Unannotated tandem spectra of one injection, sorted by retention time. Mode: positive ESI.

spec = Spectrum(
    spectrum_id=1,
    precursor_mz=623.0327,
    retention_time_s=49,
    mass=[393.964, 413.972, 415.965, 455.982, 475.987, 477.985, 540.003, 541.005, 558.016, 623.032],
    h=[17, 9, 9, 13, 16, 31, 74, 9, 26, 100]
)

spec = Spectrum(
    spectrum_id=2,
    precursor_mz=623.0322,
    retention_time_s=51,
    mass=[393.963, 413.974, 415.965, 455.982, 475.988, 477.984, 540.004, 541.007, 558.015, 623.032],
    h=[16, 14, 11, 14, 16, 31, 84, 9, 28, 100]
)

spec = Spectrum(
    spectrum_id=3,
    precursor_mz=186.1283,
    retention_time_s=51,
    mass=[83.017, 111.017, 116.960, 120.017, 127.048, 138.982, 140.998, 156.992, 170.039, 177.019],
    h=[30, 7, 8, 7, 100, 33, 16, 12, 7, 7]
)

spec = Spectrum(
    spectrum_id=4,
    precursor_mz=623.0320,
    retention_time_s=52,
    mass=[331.945, 393.962, 415.966, 455.984, 475.988, 477.985, 540.004, 541.005, 558.016, 623.031],
    h=[12, 21, 12, 20, 18, 34, 98, 12, 32, 100]
)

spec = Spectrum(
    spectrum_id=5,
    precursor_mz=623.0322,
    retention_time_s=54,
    mass=[393.964, 413.969, 415.966, 455.982, 475.990, 477.985, 540.004, 541.008, 558.016, 623.032],
    h=[17, 13, 12, 14, 17, 34, 93, 11, 31, 100]
)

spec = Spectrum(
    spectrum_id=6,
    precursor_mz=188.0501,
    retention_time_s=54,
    mass=[91.023, 115.026, 116.031, 117.031, 118.038, 142.041, 143.048, 144.056, 146.036, 170.038],
    h=[18, 31, 8, 11, 100, 18, 67, 29, 38, 12]
)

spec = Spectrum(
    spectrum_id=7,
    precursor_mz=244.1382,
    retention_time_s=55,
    mass=[84.997, 102.027, 109.037, 136.998, 140.047, 152.086, 182.096, 198.092, 226.126, 244.138],
    h=[68, 9, 6, 51, 6, 12, 9, 6, 100, 6]
)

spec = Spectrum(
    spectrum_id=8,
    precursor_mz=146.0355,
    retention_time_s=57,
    mass=[90.015, 91.024, 92.027, 115.026, 116.026, 117.030, 118.037, 127.028, 143.047, 144.054],
    h=[13, 94, 10, 34, 21, 100, 95, 8, 59, 54]
)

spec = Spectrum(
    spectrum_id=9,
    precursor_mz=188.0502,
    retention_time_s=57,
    mass=[91.023, 115.026, 116.032, 117.030, 118.038, 142.040, 143.048, 144.055, 146.036, 170.038],
    h=[22, 33, 6, 17, 100, 23, 62, 24, 26, 8]
)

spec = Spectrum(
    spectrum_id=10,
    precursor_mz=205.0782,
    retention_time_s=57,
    mass=[115.026, 118.038, 130.039, 132.055, 142.040, 143.048, 144.056, 146.036, 159.068, 170.038],
    h=[18, 100, 17, 28, 20, 40, 45, 93, 15, 19]
)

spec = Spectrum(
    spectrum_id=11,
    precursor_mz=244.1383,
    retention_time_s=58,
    mass=[84.997, 86.001, 96.051, 124.996, 152.011, 180.117, 182.097, 183.076, 226.125, 227.130],
    h=[71, 6, 7, 6, 27, 7, 14, 12, 100, 14]
)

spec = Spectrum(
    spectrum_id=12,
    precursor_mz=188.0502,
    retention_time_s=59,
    mass=[91.023, 115.027, 117.032, 118.037, 119.040, 142.041, 143.048, 144.055, 146.036, 170.038],
    h=[18, 34, 12, 100, 8, 21, 51, 17, 21, 9]
)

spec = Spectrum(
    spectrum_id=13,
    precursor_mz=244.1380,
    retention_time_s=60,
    mass=[83.018, 84.012, 84.997, 107.020, 152.014, 154.974, 172.995, 178.030, 182.098, 226.126],
    h=[9, 9, 100, 10, 27, 9, 8, 8, 8, 15]
)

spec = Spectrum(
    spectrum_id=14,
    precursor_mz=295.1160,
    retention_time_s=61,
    mass=[84.012, 107.021, 120.052, 129.040, 130.024, 136.036, 147.053, 162.031, 164.070, 166.062],
    h=[43, 94, 23, 13, 100, 98, 11, 16, 12, 12]
)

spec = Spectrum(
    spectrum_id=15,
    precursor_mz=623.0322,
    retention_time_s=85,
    mass=[331.944, 393.962, 413.970, 415.964, 455.982, 475.990, 477.985, 540.005, 558.016, 623.031],
    h=[14, 27, 13, 15, 17, 21, 39, 97, 32, 100]
)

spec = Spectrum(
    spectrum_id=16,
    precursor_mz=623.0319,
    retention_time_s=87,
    mass=[331.942, 393.964, 413.970, 415.969, 455.982, 475.989, 477.984, 540.003, 558.014, 623.032],
    h=[10, 19, 10, 11, 17, 20, 32, 86, 25, 100]
)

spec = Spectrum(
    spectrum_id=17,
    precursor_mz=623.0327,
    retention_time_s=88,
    mass=[393.964, 413.970, 415.967, 455.982, 475.988, 477.987, 540.004, 541.004, 558.016, 623.031],
    h=[15, 12, 13, 19, 17, 32, 89, 10, 29, 100]
)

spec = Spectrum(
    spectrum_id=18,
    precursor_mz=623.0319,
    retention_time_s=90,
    mass=[331.942, 393.963, 413.971, 415.968, 455.981, 475.990, 477.986, 540.004, 558.015, 623.031],
    h=[11, 21, 12, 13, 16, 21, 35, 93, 25, 100]
)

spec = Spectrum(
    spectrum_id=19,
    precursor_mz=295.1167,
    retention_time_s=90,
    mass=[84.012, 103.025, 120.054, 121.058, 130.022, 131.022, 149.036, 166.063, 186.071, 232.081],
    h=[18, 10, 100, 8, 6, 6, 3, 9, 13, 9]
)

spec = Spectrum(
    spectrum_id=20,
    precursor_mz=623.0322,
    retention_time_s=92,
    mass=[351.951, 393.961, 415.966, 455.983, 475.988, 477.985, 540.003, 541.010, 558.016, 623.033],
    h=[9, 14, 10, 15, 16, 28, 79, 10, 25, 100]
)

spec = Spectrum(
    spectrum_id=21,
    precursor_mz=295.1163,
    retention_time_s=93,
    mass=[84.012, 103.025, 107.021, 120.053, 121.057, 131.023, 149.035, 166.064, 186.070, 232.080],
    h=[16, 8, 3, 100, 10, 7, 3, 12, 14, 8]
)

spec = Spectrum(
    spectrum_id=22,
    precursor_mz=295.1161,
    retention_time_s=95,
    mass=[84.013, 103.025, 107.021, 120.053, 121.057, 130.024, 131.023, 166.063, 186.071, 232.080],
    h=[15, 7, 4, 100, 7, 4, 7, 9, 13, 8]
)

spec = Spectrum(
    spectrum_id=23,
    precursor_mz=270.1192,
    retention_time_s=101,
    mass=[82.033, 110.032, 111.015, 127.036, 128.043, 138.030, 139.013, 156.041, 157.044, 188.084],
    h=[7, 50, 9, 8, 7, 81, 8, 100, 7, 10]
)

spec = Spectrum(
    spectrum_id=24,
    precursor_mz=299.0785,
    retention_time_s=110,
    mass=[107.020, 121.001, 131.023, 159.020, 179.065, 207.062, 225.074, 235.057, 253.071, 281.067],
    h=[24, 46, 100, 20, 13, 22, 28, 31, 10, 27]
)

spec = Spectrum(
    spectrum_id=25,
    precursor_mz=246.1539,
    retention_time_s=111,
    mass=[84.996, 126.978, 143.013, 144.076, 144.967, 172.987, 179.035, 180.998, 187.072, 246.150],
    h=[100, 5, 5, 13, 4, 7, 4, 5, 13, 8]
)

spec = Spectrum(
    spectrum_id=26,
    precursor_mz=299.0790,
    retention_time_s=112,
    mass=[107.020, 121.001, 131.024, 159.023, 177.033, 207.062, 225.075, 235.058, 253.069, 281.066],
    h=[32, 44, 100, 23, 15, 18, 53, 37, 13, 19]
)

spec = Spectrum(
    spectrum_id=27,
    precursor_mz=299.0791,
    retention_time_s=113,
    mass=[105.005, 107.020, 121.003, 131.023, 159.019, 197.079, 207.062, 225.072, 235.060, 281.067],
    h=[13, 24, 43, 100, 26, 14, 17, 44, 29, 29]
)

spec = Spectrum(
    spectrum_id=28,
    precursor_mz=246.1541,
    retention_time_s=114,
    mass=[84.997, 86.001, 144.077, 187.076, 246.151],
    h=[100, 2, 19, 11, 9]
)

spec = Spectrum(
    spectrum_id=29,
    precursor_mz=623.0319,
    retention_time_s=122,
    mass=[331.943, 393.962, 415.968, 455.984, 475.987, 477.985, 540.003, 541.005, 558.014, 623.032],
    h=[11, 17, 12, 16, 21, 31, 86, 10, 26, 100]
)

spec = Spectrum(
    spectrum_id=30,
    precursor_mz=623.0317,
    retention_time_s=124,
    mass=[331.943, 393.963, 413.970, 415.965, 455.982, 475.989, 477.986, 540.004, 558.014, 623.031],
    h=[12, 20, 12, 12, 16, 19, 40, 87, 25, 100]
)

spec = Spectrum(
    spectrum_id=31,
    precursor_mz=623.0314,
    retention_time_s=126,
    mass=[331.943, 393.965, 413.970, 415.964, 455.984, 475.991, 477.986, 540.004, 558.014, 623.033],
    h=[12, 19, 15, 13, 20, 17, 38, 87, 29, 100]
)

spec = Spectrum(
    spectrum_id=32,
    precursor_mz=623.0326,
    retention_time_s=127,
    mass=[331.945, 393.962, 413.970, 415.966, 455.982, 475.988, 477.985, 540.004, 558.015, 623.033],
    h=[12, 24, 14, 16, 20, 20, 34, 96, 29, 100]
)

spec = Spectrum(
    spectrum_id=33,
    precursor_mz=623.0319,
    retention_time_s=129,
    mass=[331.944, 393.962, 413.971, 455.981, 475.991, 477.986, 540.003, 541.006, 558.014, 623.032],
    h=[10, 20, 14, 20, 19, 34, 90, 10, 28, 100]
)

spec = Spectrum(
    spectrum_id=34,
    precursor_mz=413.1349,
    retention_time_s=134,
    mass=[119.008, 120.038, 136.037, 137.039, 162.018, 163.020, 281.086, 282.088],
    h=[5, 6, 100, 6, 77, 5, 37, 4]
)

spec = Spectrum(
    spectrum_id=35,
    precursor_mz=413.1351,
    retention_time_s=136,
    mass=[110.042, 120.037, 136.036, 137.039, 162.018, 163.016, 281.085, 282.089],
    h=[5, 3, 100, 6, 77, 6, 26, 4]
)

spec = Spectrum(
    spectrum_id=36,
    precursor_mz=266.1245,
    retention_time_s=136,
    mass=[84.997, 105.005, 127.005, 136.039, 144.077, 148.987, 176.985, 186.084, 207.045, 266.125],
    h=[100, 21, 17, 5, 22, 5, 5, 8, 16, 9]
)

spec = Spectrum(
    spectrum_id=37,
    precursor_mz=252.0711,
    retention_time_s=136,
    mass=[73.992, 88.008, 91.023, 92.029, 116.007, 134.019, 191.046],
    h=[4, 14, 100, 5, 11, 18, 5]
)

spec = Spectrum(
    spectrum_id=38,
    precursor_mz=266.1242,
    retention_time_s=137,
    mass=[77.005, 84.997, 86.000, 105.005, 123.018, 127.006, 144.077, 186.088, 207.046, 266.122],
    h=[3, 100, 4, 24, 6, 8, 9, 3, 13, 6]
)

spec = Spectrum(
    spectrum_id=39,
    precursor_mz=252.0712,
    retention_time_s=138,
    mass=[73.991, 88.009, 91.024, 92.030, 98.945, 116.007, 124.993, 134.019, 191.008, 206.038],
    h=[6, 28, 100, 7, 6, 11, 6, 28, 6, 9]
)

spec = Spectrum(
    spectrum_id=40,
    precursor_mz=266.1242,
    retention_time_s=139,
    mass=[84.997, 105.004, 120.053, 127.006, 129.053, 139.012, 144.077, 144.968, 207.045, 266.126],
    h=[100, 27, 5, 25, 5, 6, 12, 5, 9, 5]
)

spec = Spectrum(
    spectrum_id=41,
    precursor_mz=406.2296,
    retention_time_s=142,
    mass=[85.033, 86.029, 113.032, 113.080, 131.055, 176.107, 243.153, 244.113, 261.166, 262.170],
    h=[17, 30, 21, 11, 14, 31, 11, 18, 100, 15]
)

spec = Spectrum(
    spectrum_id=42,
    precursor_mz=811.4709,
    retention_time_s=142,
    mass=[86.027, 113.081, 176.106, 261.166, 262.169, 523.303, 533.312, 681.406, 793.458, 811.470],
    h=[4, 3, 9, 47, 6, 2, 4, 4, 2, 100]
)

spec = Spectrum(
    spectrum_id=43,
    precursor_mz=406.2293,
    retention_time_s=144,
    mass=[85.033, 86.029, 113.031, 131.054, 142.099, 160.111, 176.107, 244.114, 245.170, 261.165],
    h=[24, 59, 28, 26, 22, 22, 42, 32, 76, 100]
)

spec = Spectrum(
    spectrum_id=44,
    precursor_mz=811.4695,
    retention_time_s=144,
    mass=[86.028, 176.106, 245.169, 246.174, 261.166, 262.168, 549.312, 681.401, 793.462, 811.471],
    h=[6, 5, 22, 4, 33, 6, 4, 5, 4, 100]
)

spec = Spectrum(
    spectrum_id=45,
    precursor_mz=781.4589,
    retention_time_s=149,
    mass=[98.067, 142.098, 231.153, 244.110, 245.169, 261.166, 651.385, 667.387, 779.484, 781.462],
    h=[7, 6, 39, 8, 46, 19, 7, 6, 33, 100]
)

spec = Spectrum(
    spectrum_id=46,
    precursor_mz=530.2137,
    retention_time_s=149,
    mass=[127.006, 145.019, 184.069, 185.076, 187.090, 219.082, 409.138, 427.145, 486.222, 487.227],
    h=[68, 17, 11, 28, 11, 11, 21, 17, 100, 55]
)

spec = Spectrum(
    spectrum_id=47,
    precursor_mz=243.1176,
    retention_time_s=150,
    mass=[84.013, 85.015, 86.065, 87.070, 121.039, 121.070, 132.075, 133.078, 166.050, 197.106],
    h=[100, 7, 70, 6, 6, 6, 11, 8, 6, 11]
)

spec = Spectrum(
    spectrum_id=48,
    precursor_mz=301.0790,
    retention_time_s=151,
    mass=[79.020, 81.038, 86.064, 91.022, 93.039, 109.036, 121.073, 147.057, 149.072, 150.077],
    h=[10, 12, 12, 8, 27, 15, 48, 11, 100, 8]
)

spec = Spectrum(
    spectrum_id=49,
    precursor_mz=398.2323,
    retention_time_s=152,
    mass=[86.028, 98.066, 113.031, 142.098, 160.110, 227.158, 244.113, 245.169, 246.171, 286.079],
    h=[41, 11, 15, 16, 29, 15, 24, 100, 13, 22]
)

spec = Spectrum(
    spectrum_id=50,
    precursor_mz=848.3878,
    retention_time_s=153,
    mass=[525.172, 541.168, 570.235, 576.208, 577.210, 586.229, 587.233, 803.324, 846.390, 848.386],
    h=[11, 9, 33, 89, 23, 17, 10, 9, 10, 100]
)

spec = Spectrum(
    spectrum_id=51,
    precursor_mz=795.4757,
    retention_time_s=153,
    mass=[86.029, 160.110, 176.107, 245.170, 246.173, 261.166, 262.169, 681.407, 777.461, 795.475],
    h=[6, 5, 4, 24, 4, 24, 3, 3, 5, 100]
)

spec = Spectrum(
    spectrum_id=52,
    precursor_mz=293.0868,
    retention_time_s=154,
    mass=[97.035, 139.013, 152.997, 161.071, 179.010, 189.024, 189.071, 207.034, 247.077, 293.086],
    h=[3, 5, 6, 4, 4, 5, 4, 3, 33, 100]
)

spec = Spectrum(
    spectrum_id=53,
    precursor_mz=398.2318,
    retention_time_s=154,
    mass=[86.028, 131.055, 176.107, 244.114, 245.132, 245.169, 261.165, 309.051, 327.063, 345.075],
    h=[100, 29, 40, 37, 26, 91, 93, 39, 100, 44]
)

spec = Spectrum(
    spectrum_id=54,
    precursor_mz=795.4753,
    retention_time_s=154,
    mass=[86.028, 160.110, 176.107, 245.170, 246.173, 261.166, 533.317, 681.405, 777.463, 795.475],
    h=[6, 4, 4, 29, 4, 21, 4, 4, 5, 100]
)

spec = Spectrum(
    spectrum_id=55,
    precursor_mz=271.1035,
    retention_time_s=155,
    mass=[97.035, 111.016, 119.058, 139.014, 147.056, 161.073, 179.085, 189.071, 207.083, 217.068],
    h=[23, 67, 30, 100, 24, 86, 30, 66, 27, 23]
)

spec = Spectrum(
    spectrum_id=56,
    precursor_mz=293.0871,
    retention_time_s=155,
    mass=[91.026, 107.021, 133.074, 139.015, 144.054, 152.996, 161.074, 247.077, 281.053, 293.087],
    h=[6, 10, 8, 16, 9, 10, 7, 43, 7, 100]
)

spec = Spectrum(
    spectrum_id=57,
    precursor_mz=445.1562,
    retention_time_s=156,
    mass=[253.081, 301.107, 302.114, 315.089, 343.121, 383.155, 384.155, 385.138, 427.148, 445.155],
    h=[4, 32, 6, 6, 29, 42, 9, 9, 7, 100]
)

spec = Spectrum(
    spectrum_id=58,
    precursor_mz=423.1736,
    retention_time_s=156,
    mass=[126.029, 131.038, 132.022, 149.051, 180.043, 261.114, 275.091, 293.103, 405.162, 406.164],
    h=[14, 19, 19, 100, 34, 13, 12, 64, 22, 17]
)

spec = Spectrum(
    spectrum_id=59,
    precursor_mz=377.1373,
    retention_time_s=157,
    mass=[172.065, 173.067, 198.047, 200.063, 216.059, 243.072, 244.074, 359.125, 377.137],
    h=[18, 2, 7, 6, 10, 100, 14, 4, 30]
)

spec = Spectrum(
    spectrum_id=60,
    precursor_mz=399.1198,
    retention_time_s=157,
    mass=[84.047, 86.030, 98.947, 143.008, 206.065, 279.072, 285.098, 356.111, 397.180, 399.119],
    h=[9, 6, 5, 5, 7, 15, 9, 12, 5, 100]
)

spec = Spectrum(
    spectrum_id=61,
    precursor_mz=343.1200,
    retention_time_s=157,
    mass=[69.001, 147.092, 182.058, 213.047, 215.061, 229.023, 269.040, 325.102, 341.114, 343.119],
    h=[4, 5, 5, 21, 4, 6, 9, 8, 4, 100]
)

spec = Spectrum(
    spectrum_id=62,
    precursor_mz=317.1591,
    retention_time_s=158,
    mass=[83.028, 84.013, 97.072, 107.057, 125.069, 129.040, 130.024, 147.053, 152.083, 170.096],
    h=[7, 33, 14, 12, 12, 19, 100, 21, 14, 37]
)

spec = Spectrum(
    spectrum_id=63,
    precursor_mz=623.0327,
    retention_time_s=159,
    mass=[393.961, 413.971, 415.966, 455.985, 475.989, 477.984, 540.004, 541.006, 558.016, 623.033],
    h=[12, 10, 11, 15, 16, 29, 78, 8, 26, 100]
)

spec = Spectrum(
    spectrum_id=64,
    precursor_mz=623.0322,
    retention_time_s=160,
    mass=[331.942, 393.962, 415.967, 455.980, 475.989, 477.985, 540.003, 541.006, 558.017, 623.031],
    h=[13, 19, 13, 17, 21, 36, 95, 11, 30, 100]
)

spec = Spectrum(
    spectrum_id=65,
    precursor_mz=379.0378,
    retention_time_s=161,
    mass=[84.012, 105.040, 109.035, 130.024, 172.064, 188.950, 214.945, 243.068, 249.094, 334.151],
    h=[27, 8, 8, 100, 8, 10, 12, 10, 8, 13]
)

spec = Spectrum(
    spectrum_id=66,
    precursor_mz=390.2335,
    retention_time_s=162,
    mass=[69.035, 86.028, 97.035, 98.065, 115.048, 142.098, 160.109, 227.158, 244.112, 245.170],
    h=[14, 45, 20, 12, 21, 15, 26, 16, 19, 100]
)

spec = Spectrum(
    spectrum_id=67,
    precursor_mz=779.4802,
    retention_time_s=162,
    mass=[86.029, 142.098, 160.110, 245.170, 246.173, 517.321, 665.411, 666.414, 761.470, 779.479],
    h=[7, 3, 11, 60, 7, 4, 6, 3, 7, 100]
)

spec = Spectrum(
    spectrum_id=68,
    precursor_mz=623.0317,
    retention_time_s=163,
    mass=[393.962, 413.969, 415.965, 455.982, 475.990, 477.986, 540.002, 541.007, 558.014, 623.032],
    h=[17, 8, 9, 13, 17, 30, 82, 9, 24, 100]
)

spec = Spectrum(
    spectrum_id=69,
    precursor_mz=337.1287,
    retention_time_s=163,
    mass=[84.012, 103.025, 120.053, 121.057, 130.024, 131.025, 166.063, 186.071, 187.075, 232.079],
    h=[23, 4, 69, 6, 100, 8, 16, 49, 5, 8]
)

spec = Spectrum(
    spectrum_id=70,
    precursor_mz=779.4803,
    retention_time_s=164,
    mass=[86.029, 142.097, 160.109, 245.170, 246.174, 517.318, 647.389, 665.406, 761.466, 779.477],
    h=[17, 12, 16, 75, 12, 7, 5, 5, 6, 100]
)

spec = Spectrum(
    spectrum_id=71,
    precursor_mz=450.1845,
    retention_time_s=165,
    mass=[99.025, 130.024, 145.036, 153.042, 177.011, 177.996, 181.040, 195.023, 199.052, 288.051],
    h=[41, 84, 100, 24, 83, 21, 21, 26, 41, 14]
)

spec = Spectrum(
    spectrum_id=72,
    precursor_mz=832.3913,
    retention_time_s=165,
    mass=[525.175, 526.178, 558.219, 560.212, 561.215, 570.233, 571.237, 787.333, 830.396, 832.392],
    h=[20, 7, 6, 86, 25, 54, 15, 8, 7, 100]
)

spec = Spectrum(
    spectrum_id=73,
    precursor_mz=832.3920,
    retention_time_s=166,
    mass=[525.173, 526.178, 542.201, 558.216, 560.212, 561.215, 570.233, 571.235, 787.334, 832.391],
    h=[23, 6, 6, 7, 100, 28, 53, 14, 9, 90]
)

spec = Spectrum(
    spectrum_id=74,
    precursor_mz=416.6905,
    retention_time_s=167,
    mass=[86.029, 97.058, 98.066, 142.099, 160.110, 227.157, 245.170, 246.170, 398.677, 407.688],
    h=[19, 18, 39, 25, 34, 44, 100, 18, 27, 19]
)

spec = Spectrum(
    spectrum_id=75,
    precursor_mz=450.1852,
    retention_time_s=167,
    mass=[99.025, 130.024, 145.036, 153.042, 177.011, 177.996, 181.039, 195.023, 199.052, 288.052],
    h=[35, 86, 100, 24, 94, 28, 16, 29, 42, 14]
)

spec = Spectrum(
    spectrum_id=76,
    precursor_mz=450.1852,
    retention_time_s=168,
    mass=[99.026, 127.024, 130.023, 145.036, 153.042, 177.011, 177.996, 181.040, 195.024, 199.052],
    h=[44, 16, 100, 95, 29, 93, 26, 16, 21, 46]
)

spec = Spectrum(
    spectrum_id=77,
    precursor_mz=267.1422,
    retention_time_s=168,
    mass=[73.991, 88.010, 91.023, 103.024, 105.041, 106.045, 120.053, 134.020, 249.131, 267.142],
    h=[8, 16, 13, 10, 100, 14, 12, 12, 12, 58]
)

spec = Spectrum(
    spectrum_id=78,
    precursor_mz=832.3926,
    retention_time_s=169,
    mass=[411.100, 525.174, 558.211, 560.212, 561.216, 570.232, 571.237, 787.336, 830.390, 832.393],
    h=[8, 22, 9, 100, 31, 53, 15, 8, 9, 84]
)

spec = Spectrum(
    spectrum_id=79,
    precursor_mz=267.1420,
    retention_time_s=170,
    mass=[79.022, 95.056, 105.041, 109.034, 123.054, 125.070, 131.061, 145.076, 249.132, 267.141],
    h=[15, 21, 26, 24, 37, 16, 15, 22, 31, 100]
)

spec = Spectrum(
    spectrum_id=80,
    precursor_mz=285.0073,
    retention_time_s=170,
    mass=[65.004, 92.019, 93.022, 108.016, 109.020, 110.031, 129.990, 155.988, 156.990, 157.985],
    h=[4, 73, 3, 100, 7, 6, 11, 87, 4, 3]
)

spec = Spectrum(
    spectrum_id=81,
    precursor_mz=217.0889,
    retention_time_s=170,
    mass=[83.017, 99.015, 101.031, 111.016, 113.031, 127.049, 155.047, 156.050, 173.059, 217.086],
    h=[38, 6, 16, 71, 12, 8, 100, 5, 25, 5]
)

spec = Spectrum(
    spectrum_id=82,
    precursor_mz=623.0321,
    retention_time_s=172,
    mass=[331.945, 393.963, 415.965, 455.982, 475.989, 477.984, 540.004, 541.006, 558.017, 623.032],
    h=[10, 19, 10, 18, 20, 32, 93, 11, 25, 100]
)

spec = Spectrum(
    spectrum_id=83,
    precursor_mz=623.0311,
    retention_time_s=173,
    mass=[393.964, 413.970, 415.966, 455.980, 475.990, 477.984, 540.004, 541.008, 558.013, 623.032],
    h=[19, 13, 10, 17, 18, 32, 87, 12, 29, 100]
)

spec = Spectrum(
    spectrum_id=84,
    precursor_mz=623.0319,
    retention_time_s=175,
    mass=[393.962, 413.968, 415.966, 455.983, 475.989, 477.985, 540.004, 541.005, 558.014, 623.032],
    h=[17, 13, 11, 17, 17, 30, 92, 9, 27, 100]
)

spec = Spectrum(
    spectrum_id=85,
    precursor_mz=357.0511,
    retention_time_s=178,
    mass=[148.999, 188.999, 199.056, 237.039, 255.050, 256.054, 283.047, 284.050, 311.043, 312.046],
    h=[4, 6, 7, 4, 100, 16, 49, 6, 44, 6]
)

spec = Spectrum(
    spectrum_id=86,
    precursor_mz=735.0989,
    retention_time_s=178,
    mass=[311.044, 312.046, 313.049, 339.038, 357.051, 358.054, 379.033, 380.037, 397.043, 398.050],
    h=[54, 26, 13, 12, 13, 8, 100, 22, 34, 7]
)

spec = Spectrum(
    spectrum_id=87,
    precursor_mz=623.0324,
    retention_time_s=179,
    mass=[393.962, 413.972, 415.966, 455.984, 475.989, 477.985, 540.004, 541.005, 558.015, 623.032],
    h=[18, 9, 10, 15, 13, 32, 83, 11, 26, 100]
)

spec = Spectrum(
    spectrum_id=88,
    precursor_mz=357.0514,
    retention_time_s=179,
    mass=[148.999, 188.998, 199.057, 237.038, 255.050, 256.054, 283.046, 284.049, 311.043, 312.047],
    h=[6, 5, 9, 4, 100, 16, 44, 7, 35, 4]
)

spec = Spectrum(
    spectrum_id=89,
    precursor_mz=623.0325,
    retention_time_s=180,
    mass=[331.943, 393.964, 413.969, 415.966, 455.982, 475.991, 477.984, 540.004, 558.015, 623.032],
    h=[7, 19, 11, 10, 16, 14, 34, 86, 24, 100]
)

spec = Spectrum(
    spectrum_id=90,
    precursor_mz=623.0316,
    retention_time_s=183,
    mass=[393.963, 413.972, 415.967, 455.983, 475.988, 477.984, 540.004, 541.008, 558.015, 623.031],
    h=[17, 9, 11, 12, 16, 34, 83, 8, 25, 100]
)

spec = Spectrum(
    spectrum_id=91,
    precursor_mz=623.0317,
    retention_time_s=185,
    mass=[331.943, 393.962, 415.966, 455.982, 475.989, 477.986, 540.003, 541.002, 558.014, 623.030],
    h=[9, 18, 10, 16, 12, 26, 80, 9, 25, 100]
)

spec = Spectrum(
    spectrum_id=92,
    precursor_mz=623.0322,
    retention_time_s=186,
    mass=[393.962, 413.971, 415.967, 455.982, 475.989, 477.984, 540.004, 558.013, 582.319, 623.033],
    h=[17, 14, 11, 13, 17, 38, 86, 25, 15, 100]
)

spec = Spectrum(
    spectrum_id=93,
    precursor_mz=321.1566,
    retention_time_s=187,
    mass=[93.039, 105.041, 119.058, 133.074, 161.036, 187.056, 231.122, 300.182, 301.188, 321.159],
    h=[13, 11, 11, 11, 14, 16, 13, 23, 100, 30]
)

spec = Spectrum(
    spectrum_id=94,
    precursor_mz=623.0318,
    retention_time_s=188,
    mass=[331.944, 393.962, 413.970, 415.967, 455.981, 475.991, 477.984, 540.003, 558.014, 623.031],
    h=[11, 21, 16, 15, 15, 21, 35, 84, 28, 100]
)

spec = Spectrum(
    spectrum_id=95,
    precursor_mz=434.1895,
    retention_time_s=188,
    mass=[84.012, 127.085, 151.020, 159.061, 161.999, 179.027, 202.106, 233.043, 287.127, 391.200],
    h=[13, 12, 13, 100, 27, 37, 12, 12, 25, 16]
)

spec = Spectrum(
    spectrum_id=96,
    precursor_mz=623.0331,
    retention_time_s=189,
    mass=[393.964, 415.964, 455.982, 475.990, 477.985, 540.003, 541.009, 558.015, 580.303, 623.032],
    h=[15, 14, 18, 20, 33, 85, 10, 25, 12, 100]
)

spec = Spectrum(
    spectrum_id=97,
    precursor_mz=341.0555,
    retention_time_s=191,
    mass=[133.002, 161.000, 173.001, 183.059, 239.054, 240.058, 267.051, 268.052, 295.047, 296.051],
    h=[8, 4, 3, 3, 100, 15, 23, 5, 37, 6]
)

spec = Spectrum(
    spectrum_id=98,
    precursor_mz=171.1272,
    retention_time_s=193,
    mass=[72.011, 73.014, 83.053, 89.041, 105.043, 121.994, 142.053, 154.052, 156.067, 171.127],
    h=[100, 5, 27, 14, 5, 3, 3, 4, 4, 23]
)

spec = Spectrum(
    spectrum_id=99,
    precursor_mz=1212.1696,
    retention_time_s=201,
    mass=[86.064, 110.043, 136.051, 195.065, 231.081, 259.077, 1206.220, 1206.831, 1207.160, 1212.163],
    h=[24, 17, 23, 12, 9, 16, 9, 11, 10, 100]
)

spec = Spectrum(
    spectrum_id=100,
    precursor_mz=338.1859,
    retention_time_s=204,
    mass=[110.031, 111.016, 128.045, 138.030, 139.013, 139.033, 156.042, 157.045, 292.180, 338.187],
    h=[29, 5, 5, 57, 12, 4, 100, 6, 6, 6]
)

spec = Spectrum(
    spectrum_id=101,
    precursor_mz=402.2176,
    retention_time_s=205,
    mass=[105.042, 107.058, 119.059, 133.078, 145.076, 179.010, 271.114, 357.193, 385.192, 402.216],
    h=[8, 11, 9, 12, 12, 10, 10, 17, 10, 100]
)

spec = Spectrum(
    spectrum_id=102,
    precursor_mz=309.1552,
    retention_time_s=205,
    mass=[99.015, 99.050, 125.070, 133.075, 153.067, 231.118, 249.130, 250.134, 291.144, 309.155],
    h=[11, 8, 6, 13, 14, 17, 100, 10, 39, 58]
)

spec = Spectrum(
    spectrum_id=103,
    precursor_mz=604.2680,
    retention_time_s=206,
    mass=[185.077, 277.014, 295.025, 336.091, 337.093, 542.265, 560.277, 561.280, 562.278, 604.268],
    h=[20, 16, 18, 32, 6, 10, 100, 36, 10, 6]
)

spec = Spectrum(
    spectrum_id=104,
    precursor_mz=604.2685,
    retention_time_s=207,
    mass=[185.078, 186.081, 277.014, 295.025, 336.090, 337.095, 542.267, 560.277, 561.280, 562.279],
    h=[32, 6, 26, 26, 43, 8, 12, 100, 38, 11]
)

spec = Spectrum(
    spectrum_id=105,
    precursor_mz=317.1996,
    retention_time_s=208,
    mass=[121.074, 145.077, 147.093, 149.072, 163.089, 197.112, 209.098, 211.130, 253.180, 317.201],
    h=[55, 51, 57, 100, 91, 58, 53, 52, 63, 58]
)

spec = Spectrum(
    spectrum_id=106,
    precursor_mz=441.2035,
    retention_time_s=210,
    mass=[123.015, 167.046, 169.023, 207.080, 209.059, 223.077, 269.095, 381.151, 439.217, 441.202],
    h=[100, 26, 13, 8, 8, 12, 9, 21, 8, 27]
)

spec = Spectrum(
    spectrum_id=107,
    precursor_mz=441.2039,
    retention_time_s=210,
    mass=[79.990, 105.040, 123.014, 167.046, 169.026, 181.060, 253.125, 363.142, 439.224, 441.204],
    h=[9, 11, 100, 41, 15, 12, 10, 11, 12, 16]
)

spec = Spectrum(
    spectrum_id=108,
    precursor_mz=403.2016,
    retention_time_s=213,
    mass=[141.050, 179.010, 187.067, 210.072, 219.077, 247.151, 248.154, 357.194, 358.198, 403.202],
    h=[2, 4, 1, 3, 1, 32, 5, 14, 4, 100]
)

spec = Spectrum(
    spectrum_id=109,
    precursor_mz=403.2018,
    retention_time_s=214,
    mass=[105.043, 141.049, 179.010, 210.072, 247.151, 248.154, 357.194, 358.198, 385.188, 403.202],
    h=[1, 2, 6, 1, 33, 5, 15, 4, 1, 100]
)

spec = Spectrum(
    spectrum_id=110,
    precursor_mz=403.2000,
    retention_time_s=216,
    mass=[149.109, 247.151, 249.168, 345.189, 357.193, 359.175, 359.212, 386.258, 401.185, 403.200],
    h=[10, 32, 14, 11, 18, 29, 13, 20, 39, 100]
)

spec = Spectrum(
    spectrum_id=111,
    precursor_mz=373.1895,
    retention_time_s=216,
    mass=[105.040, 121.074, 133.077, 145.075, 201.106, 315.146, 355.188, 357.195, 371.172, 373.190],
    h=[7, 9, 7, 6, 6, 13, 8, 18, 15, 100]
)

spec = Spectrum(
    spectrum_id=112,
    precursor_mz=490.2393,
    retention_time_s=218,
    mass=[133.075, 177.032, 193.030, 220.043, 221.046, 222.057, 266.051, 267.055, 268.064, 472.229],
    h=[12, 8, 10, 88, 11, 7, 100, 14, 8, 9]
)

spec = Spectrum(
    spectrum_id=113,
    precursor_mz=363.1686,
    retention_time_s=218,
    mass=[135.093, 147.093, 185.077, 301.165, 303.144, 304.150, 319.176, 361.188, 361.229, 363.168],
    h=[4, 4, 3, 16, 42, 4, 8, 4, 6, 100]
)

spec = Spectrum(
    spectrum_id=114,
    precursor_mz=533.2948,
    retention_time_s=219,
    mass=[70.031, 95.055, 112.059, 206.062, 248.087, 265.118, 489.303, 490.303, 491.308, 533.293],
    h=[83, 11, 100, 47, 24, 16, 89, 24, 11, 18]
)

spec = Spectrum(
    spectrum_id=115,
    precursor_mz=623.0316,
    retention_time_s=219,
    mass=[393.963, 413.970, 415.964, 455.982, 475.990, 477.985, 540.003, 541.008, 558.016, 623.031],
    h=[13, 10, 10, 19, 16, 30, 86, 9, 28, 100]
)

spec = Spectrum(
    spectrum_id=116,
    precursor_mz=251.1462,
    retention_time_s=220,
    mass=[91.026, 105.041, 107.058, 127.005, 131.059, 145.077, 185.079, 186.085, 233.133, 251.146],
    h=[17, 25, 16, 59, 27, 23, 23, 22, 22, 100]
)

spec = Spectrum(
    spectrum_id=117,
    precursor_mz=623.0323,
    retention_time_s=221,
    mass=[351.951, 393.964, 413.971, 415.966, 455.982, 475.989, 477.985, 540.002, 558.016, 623.031],
    h=[8, 14, 11, 10, 15, 15, 28, 82, 26, 100]
)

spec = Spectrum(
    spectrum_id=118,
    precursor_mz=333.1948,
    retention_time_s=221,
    mass=[133.075, 145.077, 147.055, 147.094, 159.094, 171.095, 173.111, 185.112, 243.196, 269.175],
    h=[100, 76, 90, 77, 83, 75, 72, 71, 81, 88]
)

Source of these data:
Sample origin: Chroogomphus ochraceus
Acquired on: impact HD
Study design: Wild mushroom fruiting bodies collected at a regional mushroom festival were profiled by untargeted LC-MS/MS to catalogue their metabolites. Samples are many different species with no treatment groups; blanks and QC runs are included.
Material: mushroom fruiting body tissue
Extract: methanol
Setting: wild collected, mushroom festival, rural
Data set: Mount Pisgah Mushrooms 2019 Samples
